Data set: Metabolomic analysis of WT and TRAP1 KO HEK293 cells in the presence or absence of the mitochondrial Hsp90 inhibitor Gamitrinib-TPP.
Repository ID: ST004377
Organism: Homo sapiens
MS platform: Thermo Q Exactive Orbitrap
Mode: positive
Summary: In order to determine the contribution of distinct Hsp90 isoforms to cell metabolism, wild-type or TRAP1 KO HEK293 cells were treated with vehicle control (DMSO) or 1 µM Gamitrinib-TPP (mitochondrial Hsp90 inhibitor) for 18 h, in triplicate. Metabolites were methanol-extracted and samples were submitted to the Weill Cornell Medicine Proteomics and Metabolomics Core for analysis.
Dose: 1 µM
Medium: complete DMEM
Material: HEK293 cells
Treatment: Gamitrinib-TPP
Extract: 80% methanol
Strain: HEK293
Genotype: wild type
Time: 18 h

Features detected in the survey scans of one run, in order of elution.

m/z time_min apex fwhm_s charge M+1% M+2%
600.774 6.41 5.9e4 21 - - -
218.153 6.41 5.5e4 16 - - -
607.268 6.41 2.7e4 36 2 81 -
256.095 6.41 2.5e4 13 - - -
207.081 6.43 3.5e4 5 - - -
160.901 6.43 2.5e4 91 - - -
344.892 6.43 1.9e4 54 - - -
218.159 6.43 1.7e4 12 - - -
338.884 6.45 2.7e4 113 - - -
518.782 6.45 1.9e4 25 - - -
286.943 6.45 1.8e4 73 - - -
146.118 6.47 6.8e4 21 - - -
322.910 6.49 1.1e5 124 - - -
241.155 6.49 4.8e4 20 - - -
215.139 6.49 3.2e4 18 - - -
271.075 6.49 3.1e4 13 - - -
229.155 6.54 8.0e4 15 - - -
225.083 6.54 5.9e4 21 - - -
241.060 6.54 3.9e4 20 - - -
184.920 6.54 3.6e4 95 - - -
203.063 6.54 2.8e4 15 - - -
159.028 6.54 2.7e4 19 - - -
225.033 6.56 6.4e4 17 1 15 18
200.034 6.58 6.3e4 19 - - -
241.011 6.58 1.7e4 16 - - -
184.057 6.60 8.4e4 20 - - -
168.946 6.63 9.6e4 101 - - -
179.994 6.63 2.9e4 93 - - -
321.914 6.67 3.0e4 91 - - -
278.903 6.67 2.2e4 95 - - -
344.984 6.69 2.6e4 41 - - -
208.002 6.72 2.3e4 11 - - -
302.974 6.74 2.5e4 51 - - -
470.214 6.74 2.2e4 12 - - -
250.949 6.74 1.8e4 72 - - -
238.012 6.76 4.5e4 15 - - -
220.971 6.76 3.1e4 78 - - -
180.102 6.78 5.9e4 17 - - -
226.988 6.78 2.5e4 82 - - -
270.965 6.78 1.6e4 56 - - -
228.098 6.81 4.1e4 16 - - -
234.918 6.81 3.1e4 82 - - -
286.996 6.81 3.0e4 50 - - -
264.108 6.81 2.9e4 17 - - -
207.028 6.81 2.2e4 25 - - -
210.957 6.81 2.1e4 74 - - -
178.086 6.83 2.2e5 17 1 10 -
247.004 6.83 2.0e5 66 1 13 14
144.927 6.83 1.7e5 130 - - -
262.982 6.83 9.9e4 57 - - -
286.090 6.83 4.3e4 15 - - -
680.296 6.83 2.2e4 35 2 88 -
146.926 6.83 1.6e4 93 - - -
329.007 6.85 6.9e4 62 - - -
112.051 6.85 6.4e4 31 - - -
404.913 6.85 1.9e4 80 - - -
208.025 6.87 2.9e4 62 - - -
223.009 6.89 2.3e4 50 - - -
200.128 6.92 2.1e4 38 - - -
131.118 6.92 1.8e4 160 - - -
144.102 6.94 2.8e5 15 1 7 -
153.139 6.94 2.1e4 32 - - -
189.123 6.96 6.0e4 14 - - -
103.054 6.96 4.8e4 6 - - -
174.160 6.96 4.8e4 20 - - -
316.014 6.96 4.4e4 19 - - -
332.045 6.96 2.9e4 18 - - -
142.035 6.96 2.0e4 44 - - -
166.116 6.96 1.9e4 19 - - -
147.998 6.96 1.6e4 72 - - -
250.043 6.98 1.0e5 19 - - -
368.039 6.98 5.2e4 18 - - -
266.016 6.98 2.7e4 10 - - -
330.037 6.98 2.2e4 15 - - -
458.122 6.98 2.1e4 9 - - -
327.008 6.98 1.9e4 196 - - -
264.054 7.00 9.4e4 16 - - -
233.113 7.00 6.5e4 11 - - -
172.075 7.00 3.6e4 20 - - -
187.058 7.00 2.8e4 21 - - -
181.015 7.00 2.4e4 21 - - -
434.065 7.00 2.1e4 15 - - -
476.071 7.00 2.1e4 7 - - -
270.005 7.00 2.0e4 15 - - -
421.137 7.00 1.8e4 10 - - -
311.085 7.02 1.6e5 18 1 21 14
292.053 7.02 1.6e5 18 1 12 -
295.028 7.02 8.3e4 19 - - -
286.036 7.02 7.1e4 16 - - -
152.071 7.02 6.2e4 14 - - -
394.161 7.02 5.6e4 12 1 28 -
263.168 7.02 5.1e4 16 - - -
268.008 7.02 5.1e4 20 - - -
148.075 7.02 4.4e4 16 - - -
482.088 7.02 3.7e4 14 - - -
437.103 7.02 2.9e4 14 - - -
260.160 7.02 2.7e4 14 - - -
120.085 7.02 2.4e4 6 - - -
133.063 7.02 2.1e4 24 - - -
326.028 7.02 2.0e4 13 - - -
539.122 7.02 1.9e4 7 - - -
187.144 7.02 1.8e4 25 - - -
279.093 7.02 1.7e4 11 - - -
149.060 7.04 2.2e5 14 1 12 -
226.024 7.04 1.9e5 16 1 12 -
518.214 7.04 9.9e4 10 1 38 -
584.172 7.04 8.8e4 10 1 30 -
352.062 7.04 8.6e4 18 - - -
103.054 7.04 8.5e4 11 - - -
410.138 7.04 8.1e4 11 - - -
416.143 7.04 8.0e4 12 1 34 -
562.176 7.04 7.9e4 10 1 42 -
146.980 7.04 7.6e4 71 - - -
457.119 7.04 7.2e4 11 - - -
270.058 7.04 7.0e4 19 - - -
578.155 7.04 7.0e4 11 1 25 -
305.081 7.04 6.0e4 15 - - -
413.084 7.04 5.3e4 11 - - -
248.077 7.04 4.6e4 15 - - -
556.172 7.04 3.8e4 11 - - -
91.054 7.04 3.8e4 14 - - -
481.093 7.04 3.8e4 11 - - -
531.996 7.04 2.4e4 14 - - -
175.119 7.04 2.4e4 19 - - -
216.098 7.04 2.1e4 10 - - -
153.102 7.04 1.8e4 73 - - -
285.052 7.04 1.6e4 11 - - -
289.103 7.06 2.3e5 16 1 18 16
131.049 7.06 2.2e5 15 1 12 -
118.065 7.06 1.1e5 14 - - -
251.077 7.06 1.1e5 12 - - -
540.195 7.06 8.9e4 10 1 44 -
369.112 7.06 8.9e4 10 - - -
327.063 7.06 8.4e4 15 - - -
413.155 7.06 7.0e4 10 1 30 -
76.076 7.06 5.2e4 17 - - -
77.038 7.06 4.4e4 12 - - -
107.049 7.06 4.0e4 11 - - -
432.120 7.06 3.8e4 11 - - -
479.114 7.06 3.5e4 11 - - -
455.069 7.06 3.2e4 11 - - -
644.180 7.06 2.7e4 7 - - -
104.062 7.06 2.6e4 9 - - -
600.774 7.06 2.1e4 10 - - -
235.080 7.06 2.0e4 24 - - -
245.060 7.06 2.0e4 14 - - -
311.001 7.06 2.0e4 15 - - -
154.122 7.06 2.0e4 14 - - -
125.025 7.06 1.7e4 12 - - -
167.083 7.08 2.4e5 14 - - -
139.098 7.08 1.7e5 17 - - -
144.081 7.08 1.6e5 11 - - -
391.094 7.08 1.2e5 12 1 24 -
213.098 7.08 8.9e4 25 - - -
152.071 7.08 6.3e4 21 - - -
286.086 7.08 6.2e4 15 - - -
473.097 7.08 4.6e4 14 - - -
188.068 7.08 4.4e4 12 - - -
534.191 7.08 4.2e4 10 - - -
184.062 7.08 3.7e4 28 - - -
487.989 7.08 3.7e4 15 - - -
308.027 7.08 2.6e4 18 - - -
435.137 7.08 2.6e4 14 - - -
231.084 7.08 2.5e4 47 - - -
79.054 7.08 2.3e4 10 - - -
98.975 7.08 2.0e4 32 - - -
202.056 7.08 2.0e4 75 - - -
209.078 7.08 1.9e4 31 - - -
153.091 7.08 1.7e4 39 - - -
261.121 7.08 1.7e4 14 - - -
166.077 7.10 1.6e5 16 - - -
150.077 7.10 1.3e5 15 - - -
194.085 7.10 4.3e4 25 - - -
207.081 7.12 5.6e4 30 - - -
166.101 7.12 5.3e4 11 - - -
484.229 7.12 4.5e4 7 - - -
166.107 7.12 4.1e4 15 - - -
132.064 7.12 3.6e4 18 - - -
243.170 7.12 2.9e4 7 - - -
134.060 7.12 2.7e4 27 - - -
120.102 7.12 1.8e4 7 - - -
182.026 7.12 1.7e4 25 - - -
148.097 7.14 1.5e5 14 - - -
172.116 7.14 5.7e4 153 - - -
360.176 7.14 4.9e4 7 - - -
506.211 7.14 4.9e4 7 - - -
245.149 7.14 4.0e4 16 - - -
148.043 7.14 3.8e4 14 - - -
370.154 7.14 3.7e4 10 - - -
237.087 7.14 3.5e4 11 - - -
528.193 7.14 3.3e4 6 - - -
544.170 7.14 2.8e4 7 - - -
153.066 7.14 2.5e4 16 - - -
170.154 7.14 2.2e4 7 - - -
157.097 7.14 2.0e4 89 - - -
160.097 7.16 6.3e4 21 - - -
134.027 7.16 5.2e4 12 - - -
357.109 7.16 4.9e4 10 - - -
423.135 7.16 3.5e4 6 - - -
193.095 7.16 2.2e4 14 - - -
258.170 7.19 6.8e4 86 - - -
472.227 7.19 6.3e4 6 - - -
376.154 7.19 5.6e4 10 - - -
335.127 7.19 5.2e4 9 - - -
382.159 7.19 4.7e4 9 - - -
379.171 7.19 4.4e4 10 - - -
398.136 7.19 3.3e4 12 - - -
510.186 7.19 3.1e4 4 - - -
401.153 7.19 2.8e4 7 - - -
172.097 7.19 2.6e4 21 - - -
154.061 7.19 2.5e4 69 - - -
439.112 7.19 2.3e4 9 - - -
266.172 7.19 1.7e4 19 - - -
200.176 7.21 1.2e5 15 - - -
363.126 7.21 1.2e5 11 1 17 -
103.087 7.21 1.2e5 207 - - -
450.244 7.21 5.3e4 9 - - -
233.149 7.21 3.3e4 12 - - -
198.209 7.21 2.8e4 14 - - -
143.118 7.21 2.5e4 28 - - -
123.100 7.21 1.8e4 15 - - -
106.086 7.23 1.2e5 17 - - -
214.091 7.23 7.1e4 25 - - -
494.208 7.23 5.1e4 7 - - -
234.024 7.23 5.0e4 6 - - -
174.112 7.23 3.3e4 25 - - -
171.138 7.23 2.6e4 32 - - -
157.134 7.23 2.6e4 79 - - -
136.021 7.23 2.5e4 38 - - -
134.102 7.23 2.5e4 17 - - -
140.082 7.23 2.4e4 28 - - -
132.094 7.25 1.2e5 12 - - -
132.111 7.25 8.9e4 16 - - -
190.107 7.25 6.1e4 20 - - -
432.238 7.25 4.0e4 9 - - -
164.071 7.25 3.8e4 17 - - -
274.113 7.25 2.8e4 13 - - -
74.060 7.27 2.3e5 193 - - -
416.260 7.27 1.1e5 11 1 35 -
348.174 7.27 9.4e4 13 - - -
205.121 7.27 8.7e4 12 - - -
177.069 7.27 8.4e4 15 - - -
162.076 7.27 8.1e4 12 - - -
438.242 7.27 7.3e4 12 1 42 -
79.990 7.27 5.9e4 51 - - -
476.201 7.27 3.3e4 10 - - -
130.123 7.27 3.2e4 37 - - -
127.123 7.27 3.1e4 9 - - -
383.146 7.27 3.1e4 7 - - -
193.143 7.27 3.0e4 12 - - -
225.029 7.27 2.7e4 26 - - -
207.124 7.27 2.4e4 15 - - -
204.131 7.29 2.2e5 12 - - -
342.170 7.29 1.7e5 12 - - -
364.152 7.29 1.1e5 12 - - -
326.192 7.29 7.6e4 12 - - -
261.043 7.29 6.8e4 16 - - -
215.139 7.29 5.2e4 32 - - -
204.139 7.29 4.7e4 12 - - -
367.169 7.29 4.5e4 12 - - -
109.076 7.29 2.7e4 25 - - -
117.066 7.29 2.3e4 27 - - -
345.187 7.31 1.4e5 12 1 20 -
184.097 7.31 9.6e4 14 - - -
217.092 7.31 9.6e4 13 - - -
332.096 7.31 7.6e4 11 - - -
85.028 7.31 6.7e4 11 - - -
256.120 7.31 6.2e4 17 - - -
222.122 7.31 5.3e4 14 - - -
361.164 7.31 4.4e4 10 - - -
411.142 7.31 4.3e4 11 - - -
75.031 7.31 3.4e4 12 - - -
542.227 7.31 2.6e4 7 - - -
221.115 7.31 2.0e4 11 - - -
258.074 7.33 2.2e5 9 - - -
307.044 7.33 2.1e5 11 1 11 -
373.182 7.33 8.4e4 14 - - -
460.224 7.33 7.4e4 10 - - -
417.158 7.33 5.6e4 9 - - -
220.107 7.33 4.4e4 12 - - -
250.051 7.33 4.0e4 26 - - -
252.101 7.33 3.9e4 6 - - -
145.050 7.33 3.1e4 14 - - -
162.112 7.33 2.7e4 9 - - -
349.177 7.33 2.6e4 10 - - -
122.060 7.33 2.1e4 25 - - -
118.082 7.35 8.4e4 6 - - -
368.055 7.35 8.1e4 15 - - -
395.163 7.35 5.9e4 14 - - -
346.073 7.35 5.4e4 11 - - -
472.030 7.35 2.6e4 9 - - -
166.048 7.35 2.3e4 7 - - -
321.201 7.35 2.2e4 6 - - -
175.108 7.35 2.2e4 7 - - -
186.112 7.37 2.4e5 15 - - -
280.056 7.37 5.5e4 11 - - -
119.083 7.37 5.5e4 15 - - -
132.066 7.37 2.8e4 15 - - -
133.063 7.37 2.6e4 11 - - -
537.165 7.37 2.1e4 20 - - -
119.093 7.37 1.9e4 11 - - -
176.139 7.39 2.9e5 15 1 8 -
202.107 7.39 2.0e5 14 - - -
305.124 7.39 1.6e5 17 - - -
269.088 7.39 1.3e5 16 - - -
299.091 7.39 6.2e4 11 - - -
349.059 7.39 4.1e4 12 - - -
235.165 7.39 3.9e4 9 - - -
389.160 7.39 2.9e4 9 - - -
209.102 7.39 2.8e4 15 - - -
204.995 7.39 2.4e4 24 - - -
367.059 7.39 2.3e4 10 - - -
283.114 7.41 5.7e4 10 - - -
346.084 7.41 4.4e4 11 - - -
304.074 7.41 4.3e4 12 - - -
483.192 7.41 3.7e4 9 - - -
340.068 7.41 3.3e4 12 - - -
322.040 7.41 2.9e4 12 - - -
505.174 7.41 2.8e4 7 - - -
218.033 7.41 1.9e4 12 - - -
156.042 7.43 1.7e5 14 - - -
324.090 7.43 5.8e4 12 - - -
155.081 7.43 2.9e4 85 - - -
75.055 7.43 2.7e4 163 - - -
187.116 7.43 2.2e4 9 - - -
102.066 7.43 2.0e4 26 - - -
223.008 7.43 1.9e4 10 - - -
184.920 7.43 1.8e4 13 - - -
118.090 7.45 1.2e5 14 - - -
310.128 7.45 4.4e4 19 - - -
208.025 7.45 2.9e4 11 - - -
306.128 7.45 2.9e4 13 - - -
304.008 7.45 2.6e4 8 - - -
118.093 7.45 2.0e4 8 - - -
416.057 7.45 1.9e4 10 - - -
164.143 7.45 1.8e4 9 - - -
212.149 7.45 1.7e4 26 - - -
227.139 7.45 1.6e4 13 - - -
400.243 7.45 1.6e4 5 - - -
118.082 7.47 9.9e4 14 - - -
209.092 7.47 8.6e4 15 - - -
319.079 7.47 2.0e4 19 - - -
315.166 7.49 2.4e5 9 1 12 -
179.994 7.49 2.8e4 15 - - -
221.092 7.49 2.5e4 14 - - -
304.899 7.49 2.3e4 14 - - -
231.084 7.49 1.7e4 17 - - -
106.972 7.52 3.3e4 79 - - -
125.025 7.52 1.9e4 14 - - -
226.988 7.52 1.8e4 13 - - -
274.043 7.52 1.6e4 16 - - -
155.054 7.54 8.9e4 17 - - -
176.029 7.54 8.1e4 12 - - -
220.069 7.54 3.9e4 10 - - -
192.102 7.54 3.7e4 11 - - -
400.080 7.54 3.4e4 15 - - -
292.044 7.54 2.6e4 31 - - -
230.231 7.54 2.0e4 43 - - -
611.184 7.54 1.8e4 9 - - -
127.075 7.54 1.8e4 44 - - -
138.066 7.56 9.4e4 19 - - -
180.077 7.56 7.8e4 12 - - -
188.128 7.56 4.3e4 26 - - -
164.136 7.56 2.0e4 61 - - -
127.112 7.56 2.0e4 21 - - -
125.096 7.56 2.0e4 10 - - -
199.084 7.56 1.9e4 10 - - -
272.150 7.56 1.9e4 70 - - -
152.070 7.58 4.7e4 20 - - -
232.032 7.58 3.2e4 31 - - -
471.154 7.58 2.9e4 15 - - -
219.134 7.58 2.9e4 18 - - -
390.153 7.58 2.5e4 16 - - -
236.074 7.60 7.8e4 40 - - -
207.088 7.60 3.6e4 29 - - -
127.050 7.60 2.9e4 32 - - -
391.148 7.60 2.3e4 9 - - -
475.987 7.60 2.2e4 18 - - -
239.149 7.60 2.0e4 39 - - -
128.082 7.60 2.0e4 9 - - -
251.068 7.60 2.0e4 35 - - -
172.097 7.60 1.9e4 17 - - -
293.078 7.62 1.7e5 39 - - -
301.150 7.62 1.5e5 14 - - -
364.152 7.62 1.2e5 15 1 20 -
345.187 7.62 1.2e5 14 - - -
438.242 7.62 1.2e5 12 1 34 -
348.174 7.62 1.1e5 12 1 23 10
192.040 7.62 9.3e4 20 - - -
326.192 7.62 8.5e4 14 1 26 -
257.116 7.62 6.9e4 15 - - -
405.128 7.62 5.9e4 16 - - -
432.238 7.62 4.1e4 12 - - -
383.146 7.62 3.8e4 12 - - -
156.077 7.62 2.9e4 24 - - -
529.091 7.62 2.7e4 16 - - -
151.087 7.62 2.7e4 73 - - -
407.224 7.62 2.7e4 10 - - -
293.128 7.62 2.5e4 11 - - -
187.144 7.62 2.5e4 7 - - -
